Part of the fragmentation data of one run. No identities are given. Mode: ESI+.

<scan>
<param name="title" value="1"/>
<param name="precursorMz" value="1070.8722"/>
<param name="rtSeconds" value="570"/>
<masses>277.2147 295.2263 369.3503 663.5676 680.5914 1070.8654</masses>
<heights>9 42 59 100 13 24</heights>
</scan>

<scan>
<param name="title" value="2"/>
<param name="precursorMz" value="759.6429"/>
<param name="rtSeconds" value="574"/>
<masses>59.0640 161.1291 184.0733 185.0762 219.1746 369.3476 391.2026 397.3779 524.2809 699.6229 757.1513 759.6332</masses>
<heights>7 2 33 5 1 3 1 3 3 8 2 100</heights>
</scan>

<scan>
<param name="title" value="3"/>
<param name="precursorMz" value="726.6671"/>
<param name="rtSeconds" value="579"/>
<masses>59.0616 88.1138 183.1783 229.1990 239.2368 339.2931 340.2923 369.3467 370.3467 371.3540 383.3703 397.3824 398.3871 399.3864 425.3647 425.3802 426.4066 427.4039 439.3759 453.3915 453.7469 467.4113 481.4223 495.4452 509.4570 523.4675 537.4826 537.5191 551.4994 565.5097 579.5162 579.5607 691.5895 691.6422 691.6998 726.6571</masses>
<heights>1 4 1 1 1 2 1 5 1 1 1 2 3 1 1 2 1 1 3 20 1 10 10 3 10 4 8 2 7 2 2 1 1 10 1 100</heights>
</scan>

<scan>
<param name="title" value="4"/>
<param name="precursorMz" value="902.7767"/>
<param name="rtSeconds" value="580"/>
<masses>184.0746 277.2174 491.3741 573.4826 575.4994 587.5002 589.5162 591.5323 597.4823 599.5148 601.4589 601.4893 601.5209 602.5126 603.4987 605.5148 606.5435 607.5415 615.5011 617.5096 619.5298 629.5030 629.5423 647.4980 713.6365 759.6017 815.7025 853.7175 867.7194 867.7505 870.6934 870.7303 884.7722 885.7556 899.8348 902.7734</masses>
<heights>1 2 1 1 2 2 9 7 1 1 1 2 1 1 14 7 1 1 13 4 1 4 1 1 1 1 1 2 2 3 1 1 2 36 1 100</heights>
</scan>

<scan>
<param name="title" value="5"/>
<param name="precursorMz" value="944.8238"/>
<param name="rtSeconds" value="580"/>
<masses>261.2213 597.4807 599.5042 605.5450 606.5557 607.5589 617.5139 625.5131 627.5311 629.5468 631.5612 891.7766 895.7333 909.7863 927.7932 944.8195</masses>
<heights>3 2 9 3 6 5 2 2 9 3 11 4 3 100 2 60</heights>
</scan>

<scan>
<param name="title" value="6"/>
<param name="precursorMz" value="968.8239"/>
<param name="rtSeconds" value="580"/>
<masses>311.2373 577.5133 603.5316 605.5494 606.5551 607.5604 622.4864 623.4956 631.5656 647.4938 648.4982 649.5150 651.5303 669.5492 677.5562 933.7874 950.8022 951.7861</masses>
<heights>3 3 10 14 9 11 4 5 10 3 5 13 13 2 2 100 3 8</heights>
</scan>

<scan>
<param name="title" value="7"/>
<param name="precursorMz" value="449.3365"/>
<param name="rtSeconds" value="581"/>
<masses>59.0631 102.1283 449.3344</masses>
<heights>71 11 100</heights>
</scan>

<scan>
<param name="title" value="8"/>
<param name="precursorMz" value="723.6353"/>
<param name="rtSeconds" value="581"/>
<masses>59.0627 317.2050 341.2104 369.3534 370.3468 370.3643 677.5767 685.5515 687.5515 721.3129 721.3571 723.6319</masses>
<heights>6 1 1 4 1 1 2 10 4 1 1 100</heights>
</scan>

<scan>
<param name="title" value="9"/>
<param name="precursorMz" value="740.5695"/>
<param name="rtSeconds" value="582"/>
<masses>147.1143 161.1329 369.3513 467.4090 481.4265 495.4395 509.4555 523.4693 694.5599 723.5397 740.5671</masses>
<heights>2 3 100 4 7 10 7 6 14 2 48</heights>
</scan>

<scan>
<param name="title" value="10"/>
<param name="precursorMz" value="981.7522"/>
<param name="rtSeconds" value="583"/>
<masses>291.2314 292.2371 655.4874 656.4901 964.7260 981.7575</masses>
<heights>5 2 3 6 100 45</heights>
</scan>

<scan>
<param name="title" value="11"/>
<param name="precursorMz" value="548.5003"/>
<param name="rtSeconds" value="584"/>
<masses>102.1281 107.0501 121.0670 149.0592 163.1116 167.0723 273.1844 418.0238 419.3514 451.3546 468.4070 475.4130 489.2515 531.4021 531.4689 531.5021 548.4977</masses>
<heights>5 10 2 46 5 18 8 6 82 6 17 100 4 48 18 5 89</heights>
</scan>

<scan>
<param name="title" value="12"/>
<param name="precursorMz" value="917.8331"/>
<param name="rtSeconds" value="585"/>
<masses>277.2160 278.2194 572.4705 590.4845 597.4891 598.4911 599.5016 600.5029 601.5154 602.5198 603.5324 604.5353 605.5445 606.5494 615.4967 616.4994 617.5107 618.5164 619.5279 620.5305 643.5252 644.5299 882.7590 900.7703</masses>
<heights>7 3 2 3 2 3 3 7 8 14 13 26 9 20 13 27 28 57 5 9 2 3 18 100</heights>
</scan>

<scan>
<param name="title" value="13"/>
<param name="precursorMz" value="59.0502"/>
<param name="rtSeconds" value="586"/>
<masses>59.0640 59.0882</masses>
<heights>100 9</heights>
</scan>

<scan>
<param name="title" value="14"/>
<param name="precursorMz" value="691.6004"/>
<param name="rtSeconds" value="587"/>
<masses>135.1155 147.1166 161.1319 179.1440 243.2067 277.2187 295.2253 303.2428 369.3542 370.3571 371.3578 396.1160 397.3808 631.4952 691.5954</masses>
<heights>3 3 3 3 2 12 32 2 9 7 2 2 100 2 84</heights>
</scan>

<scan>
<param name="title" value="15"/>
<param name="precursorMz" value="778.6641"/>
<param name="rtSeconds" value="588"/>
<masses>88.1137 89.1168 221.0470 237.0411 285.2456 299.2603 461.2904 473.3279 477.3897 479.3010 479.4062 481.4244 491.3383 491.4077 493.4217 495.4487 505.4250 507.4386 519.4384 521.4558 533.4548 535.4683 547.4700 549.4803 561.4888 577.5232 603.5328 605.5533 617.1948 725.6046 731.5673 743.6166 760.6292 760.7618 761.6291 776.2209</masses>
<heights>38 6 15 10 5 5 5 22 8 7 22 26 14 6 15 8 27 87 14 58 28 53 10 13 5 12 5 5 6 14 5 100 7 9 38 5</heights>
</scan>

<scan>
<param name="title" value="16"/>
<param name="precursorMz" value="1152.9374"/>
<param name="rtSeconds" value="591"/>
<masses>166.0997 222.1608 339.2866 491.3702 493.3893 531.4052 561.4088 573.4055 603.5320 615.4936 617.5095 629.4728 631.4896 773.6229 795.6453 813.6517 855.6649 860.6818 860.7158 879.7373 895.7247 897.7441 910.7256 913.7469 927.7408 932.7977 985.7403 1005.7488 1061.8325 1075.7633 1079.8496 1087.7887 1117.8369 1135.8527 1149.2239 1152.9291</masses>
<heights>3 1 1 3 3 2 3 1 14 16 1 1 5 9 1 1 1 2 1 3 1 11 2 1 1 1 2 1 2 1 1 1 1 1 1 100</heights>
</scan>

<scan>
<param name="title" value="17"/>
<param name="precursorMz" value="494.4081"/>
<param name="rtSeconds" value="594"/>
<masses>88.1140 102.1283 103.1327</masses>
<heights>16 100 43</heights>
</scan>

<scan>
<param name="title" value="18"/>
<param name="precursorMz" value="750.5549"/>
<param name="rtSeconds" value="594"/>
<masses>59.0615 88.1131 89.1163 163.0749 207.2100 303.2468 343.1467 367.3426 369.3523 369.3721 477.4576 491.3985 505.4908 669.7485 673.5983 697.6915 714.5880 715.6568 715.7037 715.7484 733.6547 733.6914 733.7292 748.3285 750.5532</masses>
<heights>1 20 1 1 1 1 1 3 5 3 1 1 1 1 2 1 2 2 14 2 1 5 1 2 100</heights>
</scan>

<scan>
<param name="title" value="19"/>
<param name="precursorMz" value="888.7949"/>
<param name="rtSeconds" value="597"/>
<masses>88.1127 369.3478 575.4983 577.5172 589.4847 601.5195 603.5314 615.5034 629.5500 787.5889 853.7040 853.7542 856.7359 870.8220 871.7330 871.7562 888.7900</masses>
<heights>14 1 6 13 1 4 3 2 1 1 1 1 1 1 3 2 100</heights>
</scan>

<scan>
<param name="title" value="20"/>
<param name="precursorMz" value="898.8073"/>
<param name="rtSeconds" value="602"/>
<masses>263.2344 598.4916 599.4988 600.5037 601.5078 602.5213 603.5219 863.7372 881.7471 895.8820</masses>
<heights>2 5 31 89 100 6 5 4 68 2</heights>
</scan>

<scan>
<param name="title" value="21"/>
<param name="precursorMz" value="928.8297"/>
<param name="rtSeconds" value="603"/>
<masses>74.0998 88.1139 102.1281 149.1269 277.2221 291.2339 337.2737 339.2882 369.3463 575.4932 591.5780 593.2715 599.5020 601.5165 603.4923 603.5287 616.5018 621.4895 621.5354 623.5005 625.5029 645.5298 646.4876 831.5221 835.5269 849.5272 893.7051 903.7560 910.8682 911.6522 911.7129 911.7438 911.7764 920.7600 925.7216 928.8214</masses>
<heights>1 1 16 1 1 1 1 1 1 1 1 1 5 11 1 1 1 4 1 5 1 1 1 1 1 1 1 1 1 1 8 3 2 1 1 100</heights>
</scan>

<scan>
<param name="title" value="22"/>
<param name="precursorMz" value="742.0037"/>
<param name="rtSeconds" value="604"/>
<masses>313.2812 576.8532 577.8514 659.9269 706.6776 739.6433 742.0045</masses>
<heights>1 1 27 13 5 1 100</heights>
</scan>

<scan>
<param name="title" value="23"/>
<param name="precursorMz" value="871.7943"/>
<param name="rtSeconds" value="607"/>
<masses>243.2098 259.2051 261.2209 262.2245 287.2372 313.2725 314.2759 337.2732 339.2876 523.4668 524.4693 549.4861 550.4893 552.5037 570.4603 571.4690 572.4732 573.4863 574.4897 575.5023 576.5046 577.5167 578.5202 597.4858 598.4897 599.5027 600.5047 601.5170 602.5202 603.5325 604.5345 625.5161 626.5200 836.7158 854.7279 868.9537</masses>
<heights>4 4 7 3 3 8 5 4 4 3 4 24 40 3 3 17 33 38 74 52 99 21 39 44 95 10 22 3 7 4 9 3 8 15 100 7</heights>
</scan>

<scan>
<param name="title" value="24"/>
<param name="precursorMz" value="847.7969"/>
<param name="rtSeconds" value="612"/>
<masses>263.2370 264.2404 313.2723 547.4697 548.4737 549.4847 550.4874 551.5002 552.5049 573.4857 574.4890 575.5005 576.5038 577.5156 578.5195 601.5172 602.5201 604.5359 812.7180 830.7266 845.0284</masses>
<heights>5 3 2 47 71 73 100 6 10 51 86 49 82 4 8 33 72 2 9 41 8</heights>
</scan>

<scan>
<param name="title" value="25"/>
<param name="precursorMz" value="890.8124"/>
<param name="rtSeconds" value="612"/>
<masses>59.0633 88.1135 264.2677 369.3520 575.4974 577.5166 579.5323 586.5938 603.5269 605.5505 617.5161 764.6950 872.8264 873.7452 887.8934 890.8093</masses>
<heights>1 21 1 1 2 4 1 1 1 1 1 1 1 2 1 100</heights>
</scan>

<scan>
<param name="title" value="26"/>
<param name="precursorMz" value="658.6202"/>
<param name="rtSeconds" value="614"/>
<masses>95.0836 133.1043 157.1000 159.1145 171.1178 205.1898 227.1823 325.2836 367.3341 385.3459 561.3887 623.5844 641.5776 641.6032 658.6147</masses>
<heights>2 3 2 3 3 2 3 6 78 45 6 3 7 2 100</heights>
</scan>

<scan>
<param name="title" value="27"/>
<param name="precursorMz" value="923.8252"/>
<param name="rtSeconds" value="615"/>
<masses>201.1637 203.1791 265.2523 267.2103 269.2268 285.2206 286.2240 287.2363 288.2402 313.2629 314.2630 337.2735 338.2762 339.2888 340.2928 575.5011 576.5040 577.5163 578.5201 600.5030 601.5168 602.5209 603.5332 604.5358 621.4872 622.4918 623.5012 624.5046 625.5161 626.5203 649.5149 650.5197 888.7492 906.7588 920.8149</masses>
<heights>4 5 3 4 5 6 3 7 3 6 3 7 4 12 7 27 44 21 31 4 55 97 47 80 4 7 33 65 26 52 16 39 8 100 11</heights>
</scan>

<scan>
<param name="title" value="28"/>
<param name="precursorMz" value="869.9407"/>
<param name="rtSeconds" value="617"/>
<masses>184.0762 501.2411 551.5141 552.4979 599.4827 782.5672 834.7092 852.7366</masses>
<heights>24 25 23 23 13 100 16 24</heights>
</scan>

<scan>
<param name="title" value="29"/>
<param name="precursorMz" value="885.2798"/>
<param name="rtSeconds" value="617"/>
<masses>264.2721 287.2322 313.2745 369.3525 537.4862 551.5020 552.4996 563.5032 564.5052 565.5150 566.5349 575.5056 578.5189 579.8130 580.8257 580.8588 581.8442 582.8392 585.4786 586.4917 587.4979 588.5075 590.5253 597.4988 611.4981 611.5198 612.5013 612.8851 613.8834 625.5163 866.8156 867.7593 867.8430 868.7427 877.7195 885.2863</masses>
<heights>7 7 10 4 10 20 5 50 18 17 8 5 6 6 36 5 17 5 7 6 12 4 6 5 19 5 20 21 13 14 18 4 5 18 20 100</heights>
</scan>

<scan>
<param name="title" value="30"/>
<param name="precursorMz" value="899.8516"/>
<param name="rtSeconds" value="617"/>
<masses>245.2268 261.2216 263.2371 264.2407 265.2531 319.2628 337.2735 338.2769 339.2895 340.2934 575.4993 576.5051 598.4887 599.5004 600.5039 601.5152 602.5185 603.5354 604.5343 625.5153 626.5198 770.6379 784.6554 864.7490 881.7532 882.7573 896.8965</masses>
<heights>3 4 8 4 4 2 4 3 5 3 2 5 4 65 86 78 97 14 26 2 5 2 2 15 3 100 9</heights>
</scan>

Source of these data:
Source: Rattus norvegicus
Genotype: low capacity runner
Treatment: caloric restriction 40%
Feeding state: Fed
Method: reversed phase LC-QTOF
Material: plasma
Time: 52 weeks of diet
Title: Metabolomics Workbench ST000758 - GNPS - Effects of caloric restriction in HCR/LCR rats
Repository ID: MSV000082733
